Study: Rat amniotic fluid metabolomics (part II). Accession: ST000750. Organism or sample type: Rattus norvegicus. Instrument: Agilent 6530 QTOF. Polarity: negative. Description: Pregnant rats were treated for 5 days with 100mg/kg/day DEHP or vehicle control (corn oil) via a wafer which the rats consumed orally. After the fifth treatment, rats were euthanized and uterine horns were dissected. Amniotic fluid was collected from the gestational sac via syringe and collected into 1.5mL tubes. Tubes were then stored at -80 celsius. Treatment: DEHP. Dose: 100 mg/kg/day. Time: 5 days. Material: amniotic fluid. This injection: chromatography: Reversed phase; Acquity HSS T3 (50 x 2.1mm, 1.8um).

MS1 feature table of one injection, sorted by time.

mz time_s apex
233.862 1237 1.8e3
431.243 1238 1.2e3
234.910 1238 9.9e2
293.179 1239 1.2e3
134.892 1239 3.2e3
265.852 1239 1.3e3
224.061 1239 1.3e3
440.888 1240 1.4e3
215.872 1240 1.3e3
132.935 1241 1.2e3
293.181 1241 1.0e3
221.844 1242 9.9e2
243.195 1242 1.5e3
154.989 1242 1.2e3
281.865 1242 1.1e3
300.904 1242 1.1e3
446.904 1243 9.7e2
243.197 1243 1.1e3
207.931 1244 9.8e2
257.818 1246 1.2e3
288.620 1246 1.1e3
215.869 1246 1.6e3
132.942 1246 1.4e3
315.255 1246 1.4e3
132.940 1247 1.3e3
431.243 1247 1.3e3
217.865 1247 1.0e3
219.847 1248 1.5e3
155.000 1249 1.1e3
265.854 1249 1.3e3
136.892 1252 1.5e3
238.931 1252 1.1e3
203.887 1256 1.3e3
300.902 1256 1.3e3
705.329 1257 1.1e3
175.959 1257 1.3e3
243.195 1258 1.3e3
586.347 1258 1.0e3
271.836 1258 9.7e2
300.903 1259 1.3e3
331.848 1259 9.7e2
215.872 1259 1.4e3
280.622 1260 1.4e3
221.841 1260 1.0e3
248.961 1262 2.3e3
376.225 1262 1.1e3
172.869 1262 1.1e3
211.917 1263 1.3e3
134.864 1264 2.1e3
315.253 1264 1.0e3
215.870 1264 1.4e3
250.144 1267 3.4e3
294.884 1267 1.0e3
154.997 1268 1.5e3
165.895 1268 1.2e3
234.910 1268 1.0e3
269.212 1268 3.3e3
257.211 1269 1.0e3
146.931 1270 1.5e3
280.623 1270 1.5e3
315.254 1272 3.7e3
304.914 1272 3.1e3
285.206 1272 1.0e3
368.889 1272 1.0e3
224.064 1272 9.4e2
243.195 1272 1.1e3
132.942 1273 1.7e3
136.893 1274 1.9e3
257.819 1275 1.0e3
165.892 1277 9.8e2
198.932 1278 1.0e3
145.927 1279 2.2e3
378.276 1279 1.2e3
502.266 1279 1.1e3
132.936 1280 1.6e3
271.835 1280 1.0e3
288.619 1281 9.6e2
257.212 1282 1.4e3
339.216 1283 1.3e3
165.896 1283 1.2e3
280.624 1284 1.4e3
260.910 1284 9.5e2
184.914 1285 1.2e3
310.930 1286 3.2e3
136.894 1286 2.2e3
142.930 1286 1.2e3
267.151 1286 9.6e2
371.242 1286 9.5e2
300.902 1286 1.3e3
280.622 1287 1.4e3
190.927 1287 1.7e3
276.160 1288 1.3e3
440.888 1288 1.6e3
266.152 1288 1.4e3
445.258 1288 1.3e3
179.056 1288 9.4e2
414.889 1289 9.3e2
269.212 1290 2.7e3
243.197 1290 1.7e3
295.229 1290 1.2e3
